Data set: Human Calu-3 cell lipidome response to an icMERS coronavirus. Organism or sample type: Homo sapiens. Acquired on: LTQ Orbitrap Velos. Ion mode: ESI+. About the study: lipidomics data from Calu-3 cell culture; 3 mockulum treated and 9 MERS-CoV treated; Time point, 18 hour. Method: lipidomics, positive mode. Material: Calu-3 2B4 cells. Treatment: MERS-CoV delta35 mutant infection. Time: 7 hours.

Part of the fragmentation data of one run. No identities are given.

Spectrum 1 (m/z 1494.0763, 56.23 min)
577.6692 ... 6 / 578.6657 ... 6 / 732.7240 ... 6 / 733.6615 ... 24 / 734.6797 ... 100 / 735.6620 ... 70 / 746.7895 ... 6 / 748.7936 ... 13 / 749.7802 ... 17 / 760.6455 ... 77 / 761.7056 ... 89 / 762.7445 ... 15 / 763.7731 ... 6 / 774.6848 ... 11 / 775.7603 ... 24 / 776.6774 ... 10 / 777.6193 ... 19 / 917.8728 ... 5 / 918.8672 ... 4 / 943.7964 ... 7 / 944.8125 ... 12 / 1436.2256 ... 11

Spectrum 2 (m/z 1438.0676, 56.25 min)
577.5685 ... 72 / 578.5564 ... 100 / 579.5573 ... 45 / 718.5334 ... 46 / 719.5660 ... 67 / 720.5729 ... 34

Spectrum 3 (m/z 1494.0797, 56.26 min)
732.6655 ... 28 / 733.6986 ... 44 / 734.6533 ... 84 / 747.7379 ... 5 / 748.7267 ... 12 / 760.6763 ... 100 / 761.6825 ... 28 / 762.7059 ... 15 / 774.7009 ... 15 / 775.6562 ... 6 / 776.6608 ... 13 / 787.6201 ... 4 / 917.7887 ... 5 / 943.7930 ... 11 / 944.7417 ... 7 / 1435.1648 ... 5

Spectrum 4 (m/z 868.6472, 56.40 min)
683.7365 ... 38 / 685.6703 ... 4 / 808.7635 ... 7 / 809.6551 ... 27 / 810.6849 ... 100 / 850.7751 ... 14

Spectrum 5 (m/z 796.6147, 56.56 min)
184.0313 ... 100 / 184.9703 ... 13 / 613.6492 ... 8 / 654.7033 ... 10 / 655.6936 ... 8 / 737.6432 ... 41

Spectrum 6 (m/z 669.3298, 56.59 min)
277.2806 ... 12 / 295.2682 ... 100 / 340.0406 ... 37 / 652.2468 ... 85

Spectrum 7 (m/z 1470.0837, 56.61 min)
363.4484 ... 9 / 364.3528 ... 13 / 365.3047 ... 7 / 578.7837 ... 4 / 603.6460 ... 100 / 604.6406 ... 57 / 726.5546 ... 64 / 727.6065 ... 45 / 744.6946 ... 74 / 745.6953 ... 73 / 967.0156 ... 16 / 967.9285 ... 12

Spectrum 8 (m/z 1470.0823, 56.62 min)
363.3245 ... 14 / 364.3681 ... 11 / 585.6879 ... 5 / 603.6188 ... 100 / 726.5820 ... 67 / 743.8007 ... 8 / 744.6733 ... 88 / 966.8207 ... 16

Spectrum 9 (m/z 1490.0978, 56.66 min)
603.6318 ... 62 / 604.6306 ... 100 / 605.7040 ... 38 / 719.8158 ... 5 / 720.7653 ... 4 / 732.7557 ... 5 / 744.6073 ... 45 / 745.6454 ... 66 / 746.7032 ... 32 / 758.8291 ... 6 / 770.6617 ... 6 / 771.7571 ... 12 / 772.7268 ... 8

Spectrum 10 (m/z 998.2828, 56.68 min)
223.0776 ... 4 / 267.0540 ... 6 / 281.1354 ... 30 / 299.1118 ... 4 / 325.0178 ... 5 / 341.0352 ... 17 / 355.1091 ... 58 / 371.1779 ... 26 / 429.1382 ... 88 / 445.2546 ... 18 / 503.1653 ... 71 / 519.2783 ... 9 / 725.2811 ... 5 / 947.1446 ... 4 / 961.0960 ... 4 / 962.0711 ... 10 / 963.2830 ... 100

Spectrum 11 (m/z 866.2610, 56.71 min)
281.0522 ... 11 / 283.0678 ... 6 / 355.1063 ... 57 / 356.1191 ... 30 / 357.0881 ... 38 / 371.1628 ... 10 / 372.1669 ... 6 / 373.1581 ... 7 / 429.0833 ... 11 / 430.1070 ... 7 / 431.1334 ... 14 / 445.1547 ... 7 / 446.1899 ... 9 / 447.1868 ... 10 / 503.2100 ... 8 / 504.1431 ... 7 / 505.1327 ... 20 / 577.0894 ... 7 / 579.1525 ... 12 / 816.4106 ... 20 / 817.2528 ... 100 / 831.2185 ... 25

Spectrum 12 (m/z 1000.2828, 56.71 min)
267.0053 ... 10 / 281.1158 ... 21 / 282.0207 ... 10 / 283.1072 ... 11 / 341.0373 ... 13 / 342.0936 ... 6 / 355.0401 ... 29 / 356.1161 ... 17 / 357.1338 ... 15 / 371.0942 ... 20 / 372.1418 ... 8 / 373.2070 ... 9 / 429.1020 ... 29 / 430.1275 ... 34 / 431.1427 ... 30 / 445.2129 ... 10 / 503.1862 ... 33 / 504.1823 ... 12 / 505.1373 ... 37 / 963.5497 ... 6 / 964.2153 ... 13 / 965.2364 ... 100

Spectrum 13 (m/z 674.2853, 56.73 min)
296.3689 ... 6 / 311.3550 ... 20 / 336.3765 ... 5 / 362.3884 ... 10 / 364.3088 ... 100 / 390.3867 ... 5 / 639.3444 ... 6 / 655.7905 ... 17 / 656.7495 ... 51 / 657.6021 ... 11

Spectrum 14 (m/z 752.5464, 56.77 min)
359.2843 ... 13 / 360.2829 ... 20 / 361.2939 ... 14 / 363.3394 ... 28 / 364.3154 ... 40 / 365.3038 ... 49 / 366.2864 ... 24 / 387.3328 ... 10 / 388.3431 ... 23 / 389.3680 ... 17 / 390.3256 ... 100 / 391.3220 ... 5 / 392.3420 ... 53 / 393.3174 ... 80 / 394.3259 ... 45 / 611.5932 ... 49 / 733.6740 ... 6 / 734.6138 ... 52

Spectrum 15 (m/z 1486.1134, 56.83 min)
577.5433 ... 17 / 627.6111 ... 26 / 718.6128 ... 82 / 732.7290 ... 13 / 768.0217 ... 14 / 768.6355 ... 100 / 782.8276 ... 9 / 901.7634 ... 8 / 951.8630 ... 7 / 1427.2201 ... 7

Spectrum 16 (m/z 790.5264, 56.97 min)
184.0211 ... 8 / 605.6679 ... 99 / 649.6282 ... 95 / 667.6259 ... 6 / 747.5511 ... 100

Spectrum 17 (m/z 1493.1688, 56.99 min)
718.6426 ... 88 / 719.6464 ... 79 / 732.6627 ... 11 / 733.6428 ... 14 / 774.6603 ... 95 / 775.6678 ... 100 / 788.7674 ... 15 / 789.6876 ... 15 / 901.6365 ... 5 / 902.7378 ... 5 / 957.7322 ... 9 / 958.6893 ... 11 / 1434.1357 ... 10

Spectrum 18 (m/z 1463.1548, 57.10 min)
718.7483 ... 9 / 719.7624 ... 16 / 720.6737 ... 100 / 734.7018 ... 13 / 744.6813 ... 72 / 745.6698 ... 16 / 746.6924 ... 10 / 758.6803 ... 13 / 903.8533 ... 5 / 927.7017 ... 9 / 1405.1228 ... 6

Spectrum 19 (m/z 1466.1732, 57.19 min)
719.9434 ... 4 / 720.7731 ... 77 / 721.7323 ... 100 / 722.7122 ... 51 / 734.7392 ... 10 / 735.7381 ... 11 / 736.7073 ... 7 / 744.7095 ... 39 / 745.7370 ... 69 / 746.7339 ... 55 / 758.7529 ... 8 / 759.7480 ... 12 / 760.8236 ... 10 / 904.8208 ... 5 / 905.8440 ... 4 / 928.7834 ... 9 / 929.7794 ... 6 / 1407.2162 ... 10

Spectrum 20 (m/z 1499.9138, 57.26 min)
573.6423 ... 16 / 718.7372 ... 32 / 721.9259 ... 13 / 722.7733 ... 19 / 723.9175 ... 16 / 740.6859 ... 16 / 742.6597 ... 12 / 744.6927 ... 62 / 755.7428 ... 14 / 756.7026 ... 97 / 758.8247 ... 14 / 766.6389 ... 21 / 770.7837 ... 17 / 780.2069 ... 15 / 780.8915 ... 19 / 782.7999 ... 86 / 1113.0143 ... 17 / 1127.2478 ... 17 / 1128.1761 ... 17 / 1139.6548 ... 100 / 1140.4077 ... 13 / 1499.9095 ... 63

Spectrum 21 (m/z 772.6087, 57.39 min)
184.0041 ... 100 / 184.9980 ... 18 / 504.4166 ... 4 / 505.4302 ... 6 / 712.6168 ... 17 / 729.5660 ... 6

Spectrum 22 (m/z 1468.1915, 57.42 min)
720.6708 ... 58 / 721.7069 ... 93 / 722.7030 ... 51 / 734.7030 ... 9 / 735.7187 ... 15 / 736.7068 ... 8 / 746.7545 ... 58 / 747.7369 ... 100 / 748.7087 ... 57 / 760.7405 ... 10 / 761.7229 ... 16 / 762.7185 ... 10 / 904.7561 ... 8 / 905.7574 ... 6 / 929.7841 ... 5 / 930.7986 ... 8 / 931.7645 ... 7 / 1409.2130 ... 12

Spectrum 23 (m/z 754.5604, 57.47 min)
267.2972 ... 4 / 364.3009 ... 75 / 365.3066 ... 100 / 366.2890 ... 50 / 389.3692 ... 25 / 390.3480 ... 49 / 391.3448 ... 39 / 613.6293 ... 23 / 695.5535 ... 20 / 711.5819 ... 36 / 735.7036 ... 6 / 736.6716 ... 42

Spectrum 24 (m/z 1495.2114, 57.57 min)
746.7242 ... 43 / 747.7052 ... 100 / 748.6968 ... 96 / 749.6926 ... 39 / 760.6787 ... 6 / 761.7067 ... 16 / 762.7260 ... 17 / 763.7627 ... 7 / 930.7799 ... 7 / 931.7898 ... 11 / 932.7723 ... 5 / 1436.1925 ... 6

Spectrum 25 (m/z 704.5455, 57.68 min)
339.3053 ... 17 / 340.2952 ... 32 / 341.2943 ... 19 / 364.2899 ... 71 / 365.2967 ... 100 / 366.2744 ... 53 / 390.2921 ... 6 / 391.3180 ... 10 / 392.3161 ... 7 / 685.6577 ... 9 / 686.5998 ... 34

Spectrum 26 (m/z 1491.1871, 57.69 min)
744.7271 ... 63 / 745.7292 ... 58 / 746.7332 ... 100 / 747.7021 ... 88 / 758.6882 ... 13 / 759.7231 ... 13 / 760.7356 ... 11 / 761.7170 ... 10 / 927.7596 ... 7 / 928.7488 ... 8 / 929.7703 ... 4 / 930.7361 ... 5 / 1432.2230 ... 9

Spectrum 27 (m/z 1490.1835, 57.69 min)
744.6630 ... 64 / 745.7838 ... 4 / 746.6383 ... 100 / 758.6464 ... 12 / 760.6912 ... 12 / 927.6658 ... 8 / 929.6914 ... 4 / 1431.1552 ... 5

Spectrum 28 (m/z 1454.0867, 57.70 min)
364.2626 ... 28 / 389.2928 ... 15 / 561.5458 ... 6 / 611.5931 ... 8 / 702.6181 ... 28 / 752.5762 ... 100 / 924.8295 ... 12 / 974.7991 ... 13

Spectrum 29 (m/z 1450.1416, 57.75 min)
746.0471 ... 5 / 746.7092 ... 57 / 747.7012 ... 100 / 748.7704 ... 61

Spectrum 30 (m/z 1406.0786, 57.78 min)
95.0857 ... 4 / 109.1008 ... 4 / 110.0253 ... 4 / 121.1008 ... 7 / 135.1167 ... 5 / 152.9830 ... 4 / 161.1451 ... 4 / 264.0885 ... 4 / 266.2821 ... 10 / 280.2711 ... 5 / 339.2887 ... 100 / 340.2923 ... 62 / 341.2968 ... 11 / 364.2591 ... 13 / 365.2639 ... 10 / 531.8503 ... 4 / 742.9454 ... 4 / 1356.2983 ... 5 / 1364.3744 ... 5

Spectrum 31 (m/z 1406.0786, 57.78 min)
339.2751 ... 15 / 340.2734 ... 9 / 364.2398 ... 44 / 365.2229 ... 20 / 366.2234 ... 6 / 561.5204 ... 9 / 562.5590 ... 15 / 563.5662 ... 9 / 685.6903 ... 5 / 702.5653 ... 68 / 703.6063 ... 100 / 704.5707 ... 58 / 924.8536 ... 8 / 925.9031 ... 30 / 926.8322 ... 28

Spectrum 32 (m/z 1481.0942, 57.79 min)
720.6096 ... 27 / 721.7380 ... 32 / 733.7068 ... 10 / 734.6555 ... 78 / 735.7462 ... 49 / 746.6678 ... 100 / 747.6954 ... 92 / 748.8263 ... 22 / 749.6949 ... 20 / 760.6698 ... 27 / 761.6572 ... 39 / 762.8794 ... 4 / 763.7317 ... 7 / 775.8077 ... 5 / 777.6981 ... 6 / 778.6562 ... 15 / 779.6464 ... 6 / 917.7284 ... 11 / 1422.2513 ... 13

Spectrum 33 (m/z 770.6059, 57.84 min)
184.0339 ... 35 / 629.6381 ... 100 / 710.6108 ... 27 / 711.5899 ... 9

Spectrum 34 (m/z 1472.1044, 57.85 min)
628.6835 ... 6 / 629.6006 ... 100 / 702.5590 ... 22 / 769.9609 ... 16 / 770.6426 ... 74 / 993.0134 ... 6 / 1411.0527 ... 5 / 1472.0892 ... 10

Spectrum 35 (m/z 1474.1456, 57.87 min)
364.3152 ... 36 / 366.4418 ... 19 / 629.6228 ... 42 / 630.5610 ... 100 / 631.6362 ... 29 / 632.8861 ... 21 / 702.7972 ... 13 / 703.8501 ... 15 / 704.5695 ... 25 / 709.6823 ... 18 / 746.6913 ... 14 / 747.6881 ... 24 / 770.6921 ... 30 / 771.6788 ... 99 / 772.6290 ... 57 / 773.6661 ... 17 / 866.7328 ... 14 / 955.0532 ... 21 / 956.2668 ... 26 / 983.6870 ... 19 / 995.9979 ... 45 / 1118.1115 ... 31

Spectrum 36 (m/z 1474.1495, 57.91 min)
563.4932 ... 21 / 629.6532 ... 52 / 630.6472 ... 85 / 631.8297 ... 62 / 703.4607 ... 6 / 742.6345 ... 15 / 746.6996 ... 35 / 769.8646 ... 6 / 770.7300 ... 89 / 771.6810 ... 100 / 772.5717 ... 98 / 848.9802 ... 8 / 905.5070 ... 6 / 910.6399 ... 9 / 993.0693 ... 22 / 994.2615 ... 27 / 994.9392 ... 13 / 1053.8647 ... 9 / 1455.8663 ... 7

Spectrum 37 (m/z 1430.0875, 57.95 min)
339.2668 ... 26 / 340.2633 ... 7 / 364.2775 ... 24 / 365.2818 ... 7 / 390.2952 ... 51 / 391.2961 ... 13 / 462.3217 ... 5 / 561.6181 ... 9 / 562.5936 ... 7 / 587.5781 ... 14 / 588.6029 ... 12 / 702.6115 ... 59 / 703.6400 ... 48 / 711.6420 ... 4 / 728.6046 ... 100 / 729.6198 ... 84 / 951.0413 ... 30 / 951.8834 ... 46

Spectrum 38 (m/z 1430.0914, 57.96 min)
339.3484 ... 19 / 364.3024 ... 18 / 390.3517 ... 37 / 561.6133 ... 9 / 587.6411 ... 14 / 702.6132 ... 61 / 710.6948 ... 5 / 728.6155 ... 100 / 950.8884 ... 42

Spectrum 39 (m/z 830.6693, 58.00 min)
184.0106 ... 31 / 630.7164 ... 4 / 631.6786 ... 100 / 645.7048 ... 70 / 647.8133 ... 4 / 661.6876 ... 6 / 668.8032 ... 8 / 689.7787 ... 11 / 707.6044 ... 5 / 748.6742 ... 7 / 757.7692 ... 6 / 771.6089 ... 82 / 772.7068 ... 25 / 787.6523 ... 9 / 812.7611 ... 19 / 813.8082 ... 8

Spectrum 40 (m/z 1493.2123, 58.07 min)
720.5912 ... 5 / 721.6436 ... 5 / 746.6585 ... 100 / 747.6540 ... 89 / 760.6624 ... 15 / 761.6927 ... 16 / 772.6753 ... 6 / 773.6687 ... 8 / 929.6600 ... 8 / 930.7227 ... 8 / 1434.1614 ... 7

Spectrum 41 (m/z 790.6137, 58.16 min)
183.9953 ... 100 / 185.0143 ... 24 / 186.0110 ... 5 / 605.6583 ... 13

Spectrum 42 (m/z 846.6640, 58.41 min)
124.9993 ... 5 / 146.9814 ... 5 / 184.0729 ... 100

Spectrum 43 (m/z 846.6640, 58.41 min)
184.0255 ... 19 / 661.6904 ... 22 / 705.7377 ... 11 / 786.6036 ... 11 / 787.6404 ... 61 / 788.6750 ... 100

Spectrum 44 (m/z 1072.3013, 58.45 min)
267.0618 ... 7 / 281.0089 ... 21 / 282.0685 ... 10 / 341.0195 ... 15 / 341.9709 ... 6 / 355.0857 ... 64 / 356.0915 ... 32 / 371.1146 ... 18 / 372.1780 ... 11 / 429.1025 ... 39 / 430.1351 ... 27 / 445.1927 ... 11 / 446.2279 ... 12 / 503.0878 ... 28 / 504.1566 ... 27 / 520.1339 ... 5 / 577.2072 ... 9 / 578.1794 ... 8 / 800.3128 ... 5 / 1036.1624 ... 5 / 1037.1661 ... 18 / 1038.2579 ... 100

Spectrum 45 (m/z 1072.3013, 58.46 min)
264.9327 ... 4 / 266.9392 ... 9 / 280.9945 ... 26 / 298.9958 ... 5 / 340.9893 ... 17 / 355.0504 ... 100 / 371.0765 ... 21 / 415.0368 ... 5 / 429.0460 ... 63 / 445.0870 ... 23 / 503.0722 ... 47 / 519.1795 ... 5 / 577.1823 ... 11 / 1035.5342 ... 8 / 1036.4412 ... 19 / 1037.2611 ... 83

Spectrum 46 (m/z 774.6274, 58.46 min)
164.0083 ... 8 / 184.0731 ... 100 / 185.0767 ... 17 / 186.0775 ... 5 / 633.5210 ... 9 / 731.4987 ... 23

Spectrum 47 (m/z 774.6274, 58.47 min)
184.0430 ... 59 / 185.0114 ... 12 / 414.3637 ... 9 / 633.6597 ... 16 / 651.6758 ... 8 / 731.6093 ... 100

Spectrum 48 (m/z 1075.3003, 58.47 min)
281.0583 ... 9 / 283.0392 ... 9 / 340.9785 ... 8 / 342.0206 ... 10 / 343.0461 ... 8 / 355.0211 ... 47 / 356.0783 ... 34 / 357.0297 ... 23 / 358.1231 ... 8 / 371.1956 ... 7 / 429.1782 ... 21 / 430.1014 ... 20 / 431.1795 ... 13 / 432.1907 ... 7 / 447.1810 ... 12 / 503.2518 ... 13 / 504.1055 ... 16 / 505.1945 ... 18 / 506.2503 ... 9 / 1024.1803 ... 9 / 1039.1688 ... 23 / 1040.2208 ... 100

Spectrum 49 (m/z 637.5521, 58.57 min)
305.2742 ... 6 / 307.2963 ... 100 / 311.2041 ... 6 / 581.3012 ... 16 / 619.6140 ... 28

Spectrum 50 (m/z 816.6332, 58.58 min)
184.0388 ... 100 / 184.9952 ... 26 / 185.9970 ... 11 / 757.5760 ... 7 / 773.5975 ... 7

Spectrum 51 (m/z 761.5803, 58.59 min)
184.0530 ... 100 / 185.0180 ... 7 / 294.3168 ... 33 / 295.3289 ... 7 / 296.3585 ... 4

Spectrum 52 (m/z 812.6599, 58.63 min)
146.9817 ... 58 / 148.9857 ... 5 / 184.0730 ... 100 / 207.9971 ... 8 / 605.5547 ... 5 / 606.5576 ... 7 / 607.5567 ... 24 / 627.5280 ... 7 / 628.5342 ... 18 / 629.5376 ... 63 / 752.5330 ... 9 / 753.5312 ... 46

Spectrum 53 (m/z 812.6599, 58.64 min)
184.0803 ... 9 / 628.7054 ... 14 / 629.6567 ... 4 / 752.6346 ... 100 / 753.5152 ... 21

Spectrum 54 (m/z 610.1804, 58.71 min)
147.0656 ... 6 / 149.0449 ... 13 / 221.0844 ... 32 / 239.0950 ... 8 / 266.9990 ... 12 / 281.0511 ... 21 / 285.0097 ... 18 / 299.0615 ... 11 / 355.0696 ... 100 / 400.9843 ... 15 / 415.0368 ... 10

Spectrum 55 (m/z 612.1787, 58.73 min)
147.0654 ... 9 / 149.0447 ... 19 / 221.0842 ... 37 / 222.0846 ... 10 / 223.0805 ... 15 / 239.0948 ... 9 / 266.9988 ... 13 / 268.9956 ... 9 / 281.0508 ... 19 / 282.0517 ... 8 / 283.0479 ... 14 / 285.0093 ... 17 / 286.0099 ... 7 / 287.0064 ... 12 / 299.0611 ... 11 / 301.0585 ... 8 / 355.0694 ... 69 / 356.0702 ... 46 / 357.0672 ... 100 / 401.9852 ... 6 / 402.9819 ... 18 / 417.0340 ... 13

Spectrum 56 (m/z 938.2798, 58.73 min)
147.0651 ... 11 / 149.0447 ... 27 / 207.0313 ... 9 / 221.0840 ... 11 / 223.0636 ... 17 / 225.0425 ... 21 / 237.0790 ... 100 / 266.9991 ... 41 / 281.0508 ... 52 / 285.0091 ... 66 / 299.0611 ... 30 / 311.0974 ... 8 / 324.9853 ... 6 / 341.0172 ... 59 / 344.9782 ... 5 / 355.0692 ... 68 / 359.0277 ... 38 / 568.6008 ... 13

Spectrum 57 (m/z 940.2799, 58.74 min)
149.0444 ... 12 / 223.0630 ... 18 / 225.0408 ... 12 / 237.0789 ... 80 / 238.0799 ... 24 / 239.0765 ... 17 / 266.9995 ... 19 / 281.0499 ... 37 / 282.0511 ... 10 / 285.0082 ... 23 / 286.0123 ... 9 / 299.0608 ... 16 / 341.0171 ... 43 / 342.0164 ... 23 / 343.0150 ... 25 / 355.0688 ... 100 / 356.0700 ... 41 / 357.0671 ... 43 / 359.0279 ... 25 / 361.0283 ... 9 / 504.3501 ... 8 / 569.6104 ... 8

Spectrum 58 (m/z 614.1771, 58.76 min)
149.0446 ... 19 / 151.0415 ... 10 / 221.0840 ... 28 / 222.0846 ... 15 / 223.0805 ... 26 / 268.9959 ... 12 / 281.0505 ... 11 / 283.0476 ... 22 / 284.0481 ... 8 / 285.0096 ... 10 / 287.0064 ... 19 / 301.0588 ... 12 / 355.0689 ... 21 / 356.0700 ... 32 / 357.0671 ... 100 / 358.0674 ... 51 / 359.0648 ... 64 / 402.9823 ... 13 / 403.9819 ... 10 / 404.9794 ... 14 / 417.0340 ... 9 / 419.0312 ... 10

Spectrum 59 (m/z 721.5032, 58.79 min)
183.9959 ... 100 / 184.9880 ... 23 / 580.5927 ... 17 / 581.6693 ... 11 / 663.5352 ... 5

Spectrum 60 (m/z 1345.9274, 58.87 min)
610.9896 ... 19 / 612.1999 ... 5 / 656.7043 ... 4 / 683.5562 ... 24 / 685.5454 ... 20 / 760.7689 ... 5 / 778.6738 ... 22 / 810.9296 ... 40 / 1038.8369 ... 20 / 1152.2850 ... 21 / 1231.9789 ... 7 / 1286.9617 ... 19 / 1327.7063 ... 26 / 1328.8021 ... 100
